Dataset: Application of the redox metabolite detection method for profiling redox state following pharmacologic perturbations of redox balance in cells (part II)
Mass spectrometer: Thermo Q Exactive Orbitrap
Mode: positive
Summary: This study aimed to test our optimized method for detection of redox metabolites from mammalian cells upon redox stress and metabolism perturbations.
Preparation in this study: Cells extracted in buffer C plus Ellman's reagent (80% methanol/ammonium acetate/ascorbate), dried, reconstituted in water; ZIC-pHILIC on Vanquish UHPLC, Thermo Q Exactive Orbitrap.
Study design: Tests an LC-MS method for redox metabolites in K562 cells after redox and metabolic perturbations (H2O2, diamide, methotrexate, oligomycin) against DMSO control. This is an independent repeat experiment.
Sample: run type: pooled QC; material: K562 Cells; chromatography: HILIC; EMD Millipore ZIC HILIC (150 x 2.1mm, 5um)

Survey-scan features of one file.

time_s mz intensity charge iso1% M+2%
349 127.061 3.5e5 - - -
349 139.119 2.8e5 - - -
351 219.097 7.5e5 - - -
351 410.968 3.6e5 1 18 10
353 118.086 2.3e7 1 6 -
353 367.004 7.6e5 1 16 -
355 193.094 2.9e5 - - -
358 130.050 8.7e6 1 5 -
358 74.096 7.4e6 - - -
358 84.044 3.6e5 - - -
360 150.058 8.6e6 1 5 4
360 133.032 1.6e6 1 5 3
360 174.013 8.0e5 1 8 -
360 325.037 6.3e5 1 11 -
360 303.056 4.5e5 1 9 -
360 156.072 4.5e5 - - -
360 227.079 3.5e5 - - -
360 104.053 3.4e5 - - -
364 188.070 2.2e6 1 12 -
364 205.097 2.1e6 1 11 -
364 155.054 1.5e6 - - -
366 133.072 2.6e5 - - -
366 195.995 2.1e5 - - -
371 74.096 6.3e6 - - -
382 74.096 6.0e6 - - -
382 282.119 2.5e5 1 13 -
384 139.050 4.4e5 1 11 -
390 204.134 2.6e5 - - -
393 74.096 5.6e6 - - -
395 128.953 9.1e5 - - -
399 227.086 4.0e5 - - -
410 74.096 4.9e6 - - -
415 72.081 7.6e5 1 6 -
423 115.123 2.5e5 - - -
430 74.096 5.3e6 - - -
434 116.070 6.3e7 1 7 1
434 70.065 1.6e6 1 7 -
434 138.052 8.8e5 - - -
434 160.034 7.0e5 - - -
434 200.027 3.2e5 - - -
434 297.079 3.1e5 - - -
434 327.157 3.1e5 - - -
434 117.067 2.9e5 - - -
434 154.026 2.5e5 - - -
434 371.121 2.3e5 - - -
436 234.076 1.9e6 1 9 5
436 250.050 1.6e6 1 7 8
436 122.084 1.1e6 - - -
436 116.066 4.9e5 - - -
439 116.075 3.4e5 - - -
441 170.092 1.1e6 1 8 -
443 74.096 4.7e6 - - -
445 182.081 6.5e6 1 9 1
445 165.054 1.7e6 1 11 -
445 136.076 1.1e6 1 11 -
445 123.044 5.2e5 - - -
445 226.045 4.2e5 1 13 -
445 147.044 2.9e5 - - -
445 119.049 2.6e5 - - -
445 248.026 2.0e5 - - -
447 192.108 2.4e5 - - -
452 74.096 5.0e6 - - -
458 130.159 1.8e6 - - -
463 162.112 1.4e7 1 8 1
463 74.096 4.4e6 - - -
465 146.117 2.2e6 1 7 -
465 160.133 7.8e5 1 9 -
469 175.107 4.3e5 1 9 -
476 203.052 2.4e6 1 7 -
476 166.053 3.4e5 - - -
476 219.026 2.1e5 - - -
478 74.096 5.1e6 - - -
478 130.159 1.8e6 - - -
478 158.165 5.6e5 - - -
485 209.003 2.2e5 - - -
491 181.008 1.9e5 - - -
493 205.068 2.9e6 1 7 -
495 319.004 6.0e6 1 10 8
495 362.968 6.4e5 1 12 9
495 300.994 2.5e5 - - -
495 340.986 2.1e5 - - -
502 383.399 2.4e5 1 34 -
502 237.107 2.2e5 - - -
504 212.095 2.1e7 1 7 4
504 247.139 2.8e5 - - -
506 252.143 2.0e5 - - -
517 203.052 6.8e6 - - -
517 120.065 3.3e6 1 5 -
517 129.138 1.4e6 - - -
517 244.079 4.0e5 - - -
517 102.055 3.9e5 - - -
517 164.029 3.4e5 - - -
517 74.060 3.1e5 - - -
517 383.115 2.3e5 - - -
522 90.055 2.2e6 - - -
522 441.162 8.6e5 1 25 -
522 157.080 4.4e5 - - -
526 132.076 3.4e8 1 4 -
526 258.109 4.6e7 1 8 1
526 114.066 2.1e6 1 8 -
526 104.107 5.0e5 - - -
526 537.194 5.0e5 - - -
526 491.179 4.9e5 - - -
526 72.055 2.4e5 - - -
526 82.014 2.3e5 - - -
526 336.086 2.1e5 - - -
526 666.130 2.0e5 - - -
528 280.091 1.7e7 1 9 1
528 90.055 7.3e6 1 3 -
528 74.096 4.4e6 - - -
528 133.073 3.2e6 1 4 -
528 132.082 2.2e6 - - -
528 296.065 1.7e6 1 10 7
528 263.145 1.4e6 1 6 -
528 389.179 5.3e5 - - -
528 411.160 3.1e5 - - -
528 221.018 2.9e5 - - -
528 115.050 2.7e5 - - -
528 285.127 2.1e5 - - -
530 129.138 1.6e6 1 11 -
530 154.058 1.2e6 - - -
530 86.060 8.9e5 - - -
530 136.048 8.1e5 - - -
530 343.164 7.8e5 - - -
530 132.116 6.8e5 - - -
530 203.223 5.1e5 - - -
532 132.066 1.6e7 1 6 -
532 154.047 4.8e5 - - -
532 114.055 3.9e5 - - -
532 582.272 3.2e5 - - -
532 185.963 2.4e5 - - -
535 129.066 3.0e6 1 5 -
535 141.999 3.7e5 - - -
537 178.058 1.4e6 - - -
537 232.042 7.3e5 - - -
537 244.078 4.3e5 - - -
537 377.049 2.9e5 - - -
537 230.095 2.7e5 - - -
537 128.953 2.6e5 - - -
537 252.077 2.5e5 - - -
537 143.019 2.1e5 - - -
537 124.024 2.1e5 - - -
537 165.001 2.0e5 - - -
539 203.052 1.1e7 1 8 -
539 234.076 7.7e6 1 8 4
539 170.057 2.6e6 1 5 -
539 193.094 6.1e5 - - -
539 214.032 5.5e5 - - -
539 383.115 3.7e5 - - -
539 219.026 2.5e5 - - -
541 250.050 1.4e6 1 7 9
541 348.070 3.2e5 - - -
541 198.097 2.9e5 - - -
543 169.058 1.7e7 1 5 1
543 151.048 2.6e6 1 6 -
543 118.086 2.5e6 - - -
543 152.032 1.6e6 - - -
543 185.032 1.1e6 - - -
543 229.118 9.7e5 1 14 -
543 349.108 2.9e5 - - -
545 146.165 1.3e7 - - -
545 84.044 2.7e6 - - -
545 129.138 1.8e6 - - -
545 355.067 1.4e6 - - -
545 126.022 1.3e6 - - -
545 191.040 6.2e5 - - -
545 315.127 5.8e5 - - -
545 110.027 5.1e5 - - -
545 112.112 5.0e5 - - -
545 686.096 3.4e5 1 33 -
545 315.114 2.4e5 - - -
545 337.096 2.2e5 - - -
545 147.162 2.0e5 - - -
548 664.115 2.9e6 1 28 6
548 130.159 1.2e6 - - -
548 332.561 9.0e5 2 33 -
548 123.055 7.4e5 - - -
548 146.092 6.8e5 - - -
548 147.069 6.0e5 - - -
548 542.068 2.0e5 - - -
548 358.163 1.9e5 - - -
550 101.071 9.1e5 - - -
550 147.070 8.0e5 - - -
550 130.044 6.0e5 - - -
550 148.003 5.8e5 - - -
550 169.985 4.0e5 - - -
550 102.055 2.7e5 - - -
550 345.077 2.1e5 - - -
550 174.039 2.1e5 - - -
552 147.076 1.1e8 1 6 1
552 130.050 8.7e7 1 5 1
552 148.073 8.7e5 1 6 -
552 141.018 7.7e5 - - -
552 171.076 3.7e5 - - -
552 131.047 3.2e5 - - -
552 192.050 3.0e5 - - -
552 85.048 2.0e5 - - -
554 87.055 7.2e5 - - -
554 470.024 2.8e5 - - -
554 147.123 2.2e5 - - -
556 133.061 1.6e7 1 4 -
556 126.022 1.3e7 1 2 4
556 333.085 1.3e7 1 12 4
556 177.039 5.6e6 1 6 1
556 148.004 1.4e6 - - -
556 104.070 1.0e6 - - -
556 251.036 8.2e5 - - -
556 398.032 7.7e5 - - -
556 129.018 7.1e5 - - -
556 375.040 7.0e5 - - -
556 523.048 5.6e5 - - -
556 281.061 5.0e5 1 16 -
556 500.055 4.2e5 - - -
556 273.018 4.1e5 - - -
556 110.071 4.1e5 - - -
556 567.049 3.9e5 - - -
556 516.032 3.3e5 - - -
556 449.037 3.2e5 - - -
556 95.013 3.0e5 - - -
556 361.056 2.8e5 - - -
556 773.075 2.6e5 - - -
556 391.017 2.5e5 - - -
556 420.014 2.4e5 - - -
556 398.020 2.1e5 - - -
556 276.998 2.1e5 - - -
556 449.050 1.9e5 - - -
556 373.037 1.9e5 - - -
558 155.042 9.6e6 1 4 -
558 199.021 6.9e6 1 6 -
558 156.077 6.3e6 - - -
558 116.034 1.2e6 - - -
558 194.066 5.4e5 - - -
558 361.182 5.0e5 1 16 -
558 383.038 4.4e5 1 21 -
558 551.072 3.5e5 1 31 -
558 375.052 2.8e5 - - -
558 165.088 2.8e5 - - -
558 214.995 2.0e5 - - -
558 473.119 1.9e5 - - -
560 90.055 3.7e6 1 3 -
560 171.016 3.7e5 - - -
560 232.042 2.2e5 - - -
563 365.104 2.0e5 - - -
565 227.113 1.1e6 1 10 -
565 219.995 2.4e5 - - -
567 104.070 2.1e6 1 5 -
567 397.022 4.4e5 - - -
567 87.044 3.6e5 - - -
567 86.060 3.4e5 - - -
567 144.982 3.0e5 - - -
567 263.073 2.1e5 - - -
569 221.003 9.5e5 1 8 -
571 419.016 2.4e5 - - -
573 298.096 2.9e5 - - -
576 399.144 1.1e7 1 16 4
576 250.050 7.5e5 - - -
576 106.050 6.4e5 - - -
576 404.068 2.7e5 - - -
576 238.044 2.6e5 - - -
576 250.093 2.6e5 - - -
578 216.063 6.6e5 - - -
578 76.039 4.2e5 - - -
578 421.110 2.1e5 - - -
580 417.142 5.3e5 1 13 -
580 242.076 2.9e5 - - -
580 284.032 2.6e5 - - -
582 184.073 2.8e8 1 5 1
582 367.138 3.5e7 1 11 2
582 148.060 2.4e7 1 6 1
582 395.160 1.7e6 1 13 -
582 84.044 8.4e5 - - -
582 125.000 8.0e5 - - -
582 102.055 6.5e5 - - -
582 353.107 5.4e5 - - -
582 550.204 4.7e5 - - -
582 339.107 4.5e5 - - -
582 378.123 3.5e5 - - -
582 297.588 3.4e5 - - -
582 308.578 2.8e5 - - -
582 131.053 2.7e5 - - -
582 98.984 2.6e5 - - -
582 578.226 2.0e5 - - -
582 375.077 1.9e5 - - -
584 206.055 8.7e6 1 6 -
584 389.121 3.4e6 1 12 3
584 262.050 3.0e6 - - -
584 184.065 2.2e6 - - -
584 184.064 1.9e6 - - -
584 427.105 1.4e6 1 9 -
584 124.087 1.2e6 - - -
584 222.029 1.0e6 - - -
584 185.070 9.4e5 - - -
584 184.139 5.0e5 - - -
584 353.095 4.6e5 - - -
584 158.045 4.2e5 - - -
584 381.102 3.9e5 - - -
584 375.089 3.8e5 - - -
584 582.209 3.6e5 - - -
584 184.058 3.4e5 - - -
584 538.134 2.9e5 - - -
584 192.024 2.5e5 - - -
584 86.096 2.3e5 - - -
584 369.072 1.9e5 - - -
586 176.055 7.3e5 - - -
586 176.103 6.9e5 - - -
586 159.076 6.7e5 - - -
586 170.042 2.2e5 - - -
586 286.590 2.1e5 - - -
586 449.087 2.1e5 - - -
589 198.085 3.6e5 - - -
591 102.128 3.0e5 - - -
591 144.982 2.8e5 - - -
591 228.037 2.5e5 - - -
591 265.079 2.2e5 - - -
591 688.134 2.0e5 - - -
591 710.117 2.0e5 - - -
591 162.076 2.0e5 - - -
593 250.050 6.2e5 1 7 9
595 505.069 4.7e6 1 19 9
595 134.045 8.0e5 - - -
595 527.051 6.4e5 1 21 -
595 178.008 2.6e5 - - -
597 173.021 2.5e5 - - -
602 489.114 3.8e5 1 16 -
604 74.096 3.1e6 - - -
604 339.069 3.5e5 - - -
606 216.014 9.5e5 - - -
606 445.060 5.8e5 - - -
606 237.996 4.8e5 - - -
606 428.036 4.4e5 1 11 -
608 212.043 1.2e7 1 4 1
608 132.077 1.6e6 1 5 -
608 234.024 7.9e5 - - -
608 423.078 7.9e5 - - -
608 114.066 7.2e5 - - -
608 275.038 3.1e5 - - -
608 245.113 2.0e5 - - -
610 608.088 1.1e6 1 19 6
610 124.087 1.0e6 - - -
613 204.086 5.9e5 1 7 -
613 630.071 3.6e5 1 20 -
619 74.096 3.6e6 - - -
619 130.159 9.0e5 - - -
621 129.138 1.6e6 - - -
621 131.118 2.3e5 - - -
624 123.040 5.7e5 - - -
626 241.031 3.9e5 - - -
630 123.040 5.5e5 1 14 -
632 128.953 5.2e5 - - -
637 104.107 3.1e6 1 6 -
637 186.944 2.1e5 1 14 16
643 223.074 3.8e5 - - -
648 250.050 3.4e5 - - -
648 178.992 2.2e5 - - -
648 265.014 2.0e5 - - -
648 399.080 2.0e5 - - -
650 203.052 1.2e7 1 6 1
650 234.076 2.2e6 1 8 4
650 244.078 1.4e6 1 9 -
650 383.115 1.2e6 1 15 -
650 244.066 5.7e5 1 13 15
650 243.032 4.5e5 1 16 14
650 383.102 3.5e5 1 22 12
650 193.094 3.5e5 - - -
650 260.043 2.5e5 - - -
650 219.026 2.4e5 - - -
652 146.165 1.3e7 1 8 -
652 118.086 2.1e6 - - -
652 265.111 1.5e6 1 12 5
652 122.071 2.4e5 - - -
661 287.063 2.1e5 - - -
665 118.086 2.3e6 - - -
665 405.008 9.8e5 1 10 -
665 584.088 4.0e5 1 19 -
665 589.044 3.1e5 1 18 -
665 422.035 3.1e5 1 11 -
667 508.002 1.5e6 1 11 4
667 529.971 1.2e6 1 26 16
667 570.998 4.0e5 1 27 17
667 291.129 3.3e5 - - -
667 627.948 2.0e5 1 26 -
669 551.953 3.1e5 1 25 -
674 175.144 3.0e5 - - -
678 283.018 2.3e5 - - -
680 427.094 7.3e5 1 16 8
680 305.097 3.7e5 - - -
680 449.076 2.0e5 - - -
683 142.948 4.1e5 - - -
685 203.150 7.8e5 1 9 -
685 130.159 7.3e5 - - -
685 242.641 3.4e5 2 26 -
685 136.062 2.1e5 - - -
687 164.930 2.5e5 - - -
687 203.006 2.4e5 - - -
711 613.158 4.1e5 1 25 -
726 142.938 4.7e5 - - -
726 262.887 2.7e5 - - -
729 118.086 2.3e6 - - -
729 171.113 1.1e6 - - -
729 339.263 1.0e6 1 21 -
